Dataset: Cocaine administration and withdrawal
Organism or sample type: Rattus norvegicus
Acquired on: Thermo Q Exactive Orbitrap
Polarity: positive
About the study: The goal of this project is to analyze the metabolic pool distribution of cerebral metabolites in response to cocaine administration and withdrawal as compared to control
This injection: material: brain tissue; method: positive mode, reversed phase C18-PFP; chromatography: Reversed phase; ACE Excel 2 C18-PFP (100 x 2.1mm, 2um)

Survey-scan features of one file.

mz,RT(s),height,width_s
417.2,208,3.6e4,3
968.3,208,3.3e4,5
299.1,208,3.2e4,4
661.0,208,3.1e4,2
597.9,208,1.5e5,2
383.9,208,1.4e5,2
134.2,208,1.3e5,2
359.5,208,1.2e5,2
605.9,208,1.1e5,2
647.2,208,9.3e4,3
449.8,208,9.1e4,2
315.0,208,8.7e4,4
312.0,208,8.6e4,3
271.1,208,7.6e4,2
415.3,208,7.4e4,2
424.2,208,6.8e4,3
603.8,208,6.4e4,3
330.7,208,6.2e4,3
580.1,208,6.2e4,2
690.9,208,5.6e4,4
436.8,208,5.2e4,3
241.1,208,5.1e4,3
607.6,208,4.9e4,4
759.0,208,4.5e4,3
468.5,208,4.2e4,2
776.6,208,4.0e4,2
810.8,208,3.9e4,2
743.7,208,3.8e4,5
741.7,208,3.8e4,3
736.1,208,3.8e4,6
769.7,208,3.7e4,2
333.2,208,3.6e4,3
375.3,208,3.6e4,2
699.2,208,3.3e4,4
801.5,208,3.2e4,2
314.0,208,3.1e4,4
767.2,209,1.4e5,2
360.0,209,1.2e5,4
238.1,209,1.2e5,2
136.3,209,1.1e5,3
179.3,209,1.0e5,3
152.2,209,9.6e4,4
886.9,209,9.2e4,2
255.2,209,9.0e4,2
133.2,209,8.7e4,6
602.9,209,8.5e4,3
250.1,209,8.2e4,2
359.0,209,6.2e4,2
683.9,209,6.1e4,3
579.1,209,6.1e4,2
425.2,209,5.9e4,3
269.1,209,5.7e4,3
704.5,209,5.1e4,3
924.8,209,4.9e4,4
746.9,209,4.6e4,2
613.0,209,4.4e4,3
239.3,209,4.3e4,3
766.0,209,4.0e4,3
602.0,209,4.0e4,2
215.1,209,3.6e4,4
775.3,209,3.4e4,2
733.6,209,3.3e4,5
766.5,209,1.3e5,2
449.0,209,1.2e5,3
446.0,209,9.7e4,4
202.1,209,9.3e4,4
632.4,209,8.1e4,2
592.9,209,7.6e4,2
736.9,209,7.4e4,3
298.0,209,7.3e4,4
785.6,209,6.9e4,4
826.9,209,6.1e4,2
882.7,209,4.7e4,7
427.2,209,4.6e4,3
931.6,209,4.1e4,3
742.7,209,3.9e4,4
818.9,209,3.9e4,3
319.3,209,3.8e4,3
636.1,209,3.4e4,3
334.1,209,3.2e4,3
592.0,209,3.1e4,2
884.1,209,8.6e4,4
785.0,209,8.2e4,3
289.1,209,4.8e4,4
841.2,209,3.5e4,4
935.4,209,3.2e4,2
214.0,210,6.5e4,3
99.2,210,3.5e4,12
849.5,210,1.0e5,2
921.5,210,8.6e4,2
260.1,210,7.4e4,2
588.4,210,6.6e4,3
350.1,210,3.4e4,4
920.8,211,8.3e4,3
117.2,211,5.2e4,4
210.0,211,3.7e4,24
218.0,211,1.1e5,4
89.3,211,3.4e4,3
696.4,211,9.4e4,2
349.0,211,7.3e4,3
851.2,211,7.1e4,3
359.6,211,6.3e4,2
340.3,211,4.3e4,3
859.5,211,4.1e4,2
366.3,211,3.1e4,2
631.1,212,5.2e4,2
348.6,212,5.2e4,2
686.0,212,3.1e4,3
329.4,212,5.0e4,2
873.3,212,4.4e4,8
817.7,212,4.2e4,3
895.9,212,4.1e4,4
390.3,213,9.6e4,2
776.1,213,4.5e4,4
971.6,213,4.2e4,3
970.9,213,3.7e4,5
388.5,213,3.7e4,2
962.3,213,3.1e4,2
389.3,213,1.3e5,2
399.5,213,6.5e4,2
416.3,213,4.5e4,2
919.6,213,4.4e4,4
261.2,213,4.1e4,3
916.8,213,3.3e4,3
208.1,213,5.2e4,3
209.1,213,3.9e4,6
621.1,213,3.6e4,2
896.6,213,3.4e4,3
824.6,214,5.7e4,4
835.6,214,4.1e4,5
810.8,214,3.9e4,3
946.9,214,3.6e4,2
378.2,214,3.4e4,2
687.4,214,3.7e4,3
95.8,215,1.4e5,4
204.2,215,1.3e5,3
306.2,215,1.1e5,2
343.2,215,9.3e4,2
304.2,215,7.5e4,2
372.2,215,4.9e4,2
305.6,215,4.4e4,4
344.2,215,4.4e4,2
144.3,215,4.3e4,11
970.0,215,4.2e4,4
496.4,215,4.2e4,3
346.3,215,3.5e4,2
764.0,215,4.7e4,3
848.1,215,3.7e4,3
805.1,215,3.1e4,2
370.9,215,1.3e5,2
381.8,215,4.7e4,2
806.5,215,4.2e4,2
290.2,215,3.4e4,2
900.8,215,3.2e4,3
740.5,216,9.1e4,3
362.2,216,5.0e4,2
832.0,216,3.4e4,2
929.4,216,4.9e4,2
438.4,216,4.0e4,2
905.5,217,9.7e4,2
897.0,217,9.3e4,3
916.9,217,6.2e4,2
906.4,217,5.3e4,3
377.3,217,4.9e4,2
928.3,217,4.8e4,2
923.6,217,4.4e4,3
688.7,217,4.2e4,3
870.6,217,3.2e4,3
914.2,217,1.3e5,3
824.1,217,8.8e4,3
745.6,217,7.3e4,2
861.3,217,5.0e4,5
89.3,217,4.3e4,30
963.1,217,3.4e4,5
973.2,217,3.1e4,7
96.0,218,1.4e5,14
892.0,218,6.8e4,4
162.0,218,6.5e4,13
892.5,218,4.3e4,4
844.0,218,3.9e4,3
973.6,218,3.7e4,4
927.7,218,3.1e4,4
959.9,218,3.1e4,3
813.1,218,7.3e4,2
920.3,218,5.5e4,3
518.5,218,4.8e4,3
273.2,218,4.6e4,5
251.2,218,4.0e4,4
817.8,218,1.1e5,2
394.3,218,5.9e4,2
212.3,218,5.4e4,5
235.2,218,4.0e4,3
823.7,218,3.3e4,2
951.4,218,3.2e4,4
352.3,219,9.1e4,2
392.7,219,8.4e4,2
194.1,219,5.3e4,6
938.5,219,5.1e4,4
784.4,219,5.0e4,2
345.2,219,4.5e4,2
